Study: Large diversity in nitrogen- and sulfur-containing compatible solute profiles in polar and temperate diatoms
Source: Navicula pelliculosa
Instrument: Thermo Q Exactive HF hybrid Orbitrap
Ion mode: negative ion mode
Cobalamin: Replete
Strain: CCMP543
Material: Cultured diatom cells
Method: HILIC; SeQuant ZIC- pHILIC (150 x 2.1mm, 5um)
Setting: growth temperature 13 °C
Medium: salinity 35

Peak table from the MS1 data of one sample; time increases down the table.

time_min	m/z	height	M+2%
12.71	283.055	2.1e5	-
12.71	299.020	1.1e5	-
12.74	162.959	3.9e5	-
12.74	134.046	1.7e5	-
12.74	665.217	1.2e5	-
12.76	100.985	2.7e5	-
12.76	60.980	2.2e5	-
12.78	60.869	5.9e5	-
12.78	115.003	4.3e5	-
12.79	118.040	5.8e5	-
12.79	150.066	4.2e5	-
12.79	111.055	3.8e5	-
12.79	147.067	2.9e5	-
12.79	216.089	1.9e5	-
12.79	160.051	1.5e5	-
12.79	108.056	1.2e5	-
12.81	227.506	1.5e5	-
12.82	61.017	3.0e5	-
12.84	173.957	1.3e5	-
12.84	85.028	1.1e5	-
12.86	61.115	7.1e5	-
12.86	60.869	6.3e5	-
12.86	141.001	1.8e5	-
12.87	130.040	6.9e5	-
12.87	120.056	6.8e5	-
12.87	171.067	6.7e5	-
12.87	157.051	5.8e5	-
12.87	121.051	5.8e5	-
12.87	90.009	5.1e5	-
12.87	198.078	2.9e5	-
12.87	93.008	2.8e5	-
12.87	133.040	2.5e5	-
12.87	144.056	2.5e5	-
12.87	188.939	2.4e5	-
12.87	119.024	2.2e5	-
12.87	121.040	2.0e5	-
12.87	146.072	2.0e5	-
12.87	138.019	1.3e5	-
12.89	156.942	7.3e5	-
12.90	262.908	3.1e5	-
12.90	415.147	3.1e5	-
12.90	228.932	2.9e5	-
12.90	206.163	1.2e5	-
12.92	61.027	3.4e5	-
12.92	84.008	1.9e5	-
12.92	166.957	9.6e4	-
12.94	115.039	1.7e5	-
12.94	110.024	1.3e5	-
12.95	157.012	1.1e5	-
12.97	99.019	2.7e5	-
12.97	190.073	2.0e5	-
12.97	112.998	1.2e5	-
12.99	68.013	7.1e5	-
12.99	107.024	5.0e5	-
12.99	131.035	4.9e5	-
12.99	122.035	4.9e5	-
12.99	175.062	3.1e5	-
12.99	108.019	3.0e5	-
12.99	125.035	2.5e5	-
12.99	173.046	2.1e5	-
12.99	111.019	2.0e5	-
12.99	177.078	2.0e5	-
12.99	173.083	1.8e5	-
12.99	114.935	1.8e5	-
12.99	87.044	1.4e5	-
12.99	133.059	1.3e5	-
12.99	112.985	1.3e5	-
12.99	134.071	1.2e5	-
13.02	61.005	2.8e5	-
13.02	87.019	1.7e5	-
13.02	73.028	1.7e5	-
13.02	322.045	1.3e5	-
13.02	261.060	1.2e5	-
13.02	164.939	1.1e5	-
13.03	148.952	1.3e5	-
13.05	243.049	1.1e5	-
13.07	179.056	1.8e5	-
13.07	150.937	1.1e5	-
13.07	141.001	9.2e4	-
13.08	60.979	2.5e5	-
13.08	60.973	1.9e5	-
13.08	227.506	1.7e5	-
13.10	122.035	6.5e5	-
13.10	82.040	5.2e5	-
13.10	123.055	4.7e5	-
13.10	147.067	4.3e5	-
13.10	110.035	4.1e5	-
13.10	162.067	3.8e5	-
13.10	187.062	1.6e5	-
13.10	190.073	1.3e5	-
13.10	100.039	1.2e5	-
13.10	135.030	9.9e4	-
13.13	214.081	2.3e5	-
13.13	146.045	1.1e5	-
13.14	60.957	2.9e5	-
13.14	105.935	1.1e5	-
13.16	117.018	1.2e5	-
13.19	361.092	2.0e5	-
13.19	64.000	1.6e5	-
13.19	339.904	1.3e5	-
13.21	273.157	4.4e5	-
13.21	565.048	2.6e5	-
13.21	115.075	1.5e5	-
13.22	339.110	3.2e5	-
13.22	110.043	1.2e5	-
13.24	61.004	2.6e5	-
13.24	175.035	1.7e5	-
13.24	625.316	1.7e5	-
13.24	303.169	1.4e5	-
13.25	82.029	5.8e5	-
13.25	121.040	3.3e5	-
13.25	65.997	3.0e5	-
13.25	138.066	2.6e5	-
13.25	160.051	2.2e5	-
13.25	202.073	2.0e5	-
13.25	67.029	1.9e5	-
13.25	112.039	1.5e5	-
13.25	150.030	1.4e5	-
13.25	100.039	1.1e5	-
13.27	171.991	5.1e5	-
13.27	185.083	1.1e5	-
13.28	148.051	5.9e5	-
13.28	134.035	5.0e5	-
13.28	93.008	2.3e5	-
13.28	94.029	2.0e5	-
13.28	190.073	1.9e5	-
13.28	399.131	1.7e5	-
13.28	166.061	1.5e5	-
13.28	135.055	1.5e5	-
13.28	210.078	1.4e5	-
13.28	157.012	1.3e5	-
13.28	116.024	1.2e5	-
13.30	121.051	6.8e5	-
13.30	345.127	3.0e5	-
13.30	61.998	2.4e5	-
13.30	60.967	2.2e5	-
13.30	603.334	1.9e5	-
13.30	134.071	1.1e5	-
13.31	61.027	3.1e5	-
13.33	302.147	3.3e5	-
13.34	421.113	1.5e5	-
13.37	118.941	3.0e5	-
13.37	60.979	2.5e5	-
13.39	112.984	1.4e5	-
13.40	121.051	7.0e5	-
13.40	163.062	6.6e5	-
13.40	205.160	6.0e5	-
13.40	118.040	5.9e5	-
13.40	175.062	4.3e5	-
13.40	133.051	4.2e5	-
13.40	147.067	3.8e5	-
13.40	173.046	3.1e5	-
13.40	93.008	3.1e5	-
13.40	177.078	2.9e5	-
13.40	146.072	2.4e5	-
13.40	202.073	2.0e5	-
13.40	119.024	2.0e5	-
13.40	161.046	2.0e5	-
13.40	89.013	1.9e5	-
13.40	183.067	1.7e5	-
13.40	98.035	1.1e5	-
13.42	141.001	1.3e5	-
13.42	116.934	1.2e5	-
13.42	143.107	1.1e5	-
13.43	171.067	5.2e5	-
13.43	159.067	4.3e5	-
13.43	123.055	4.3e5	-
13.43	144.056	3.1e5	-
13.43	189.078	2.8e5	-
13.43	138.066	2.6e5	-
13.43	166.062	2.0e5	-
13.43	96.056	1.8e5	-
13.43	71.013	1.7e5	-
13.43	117.928	1.6e5	-
13.43	112.039	1.0e5	-
13.45	158.934	2.1e5	-
13.45	135.067	8.8e4	-
13.46	65.997	3.5e5	-
13.46	103.998	2.8e5	-
13.46	192.910	2.1e5	-
13.46	72.008	1.5e5	-
13.46	171.012	1.4e5	-
13.46	87.019	1.3e5	-
13.48	82.040	7.0e5	-
13.48	136.051	6.9e5	-
13.48	81.045	5.9e5	-
13.48	122.035	5.7e5	-
13.48	98.024	5.0e5	-
13.48	66.009	5.0e5	-
13.48	186.078	4.7e5	-
13.48	95.024	4.6e5	-
13.48	124.051	3.9e5	-
13.48	107.043	3.7e5	-
13.48	108.019	3.7e5	-
13.48	111.055	3.5e5	-
13.48	191.019	2.7e5	-
13.48	254.857	1.9e5	-
13.48	152.046	1.9e5	-
13.48	185.083	1.8e5	-
13.48	270.926	1.5e5	-
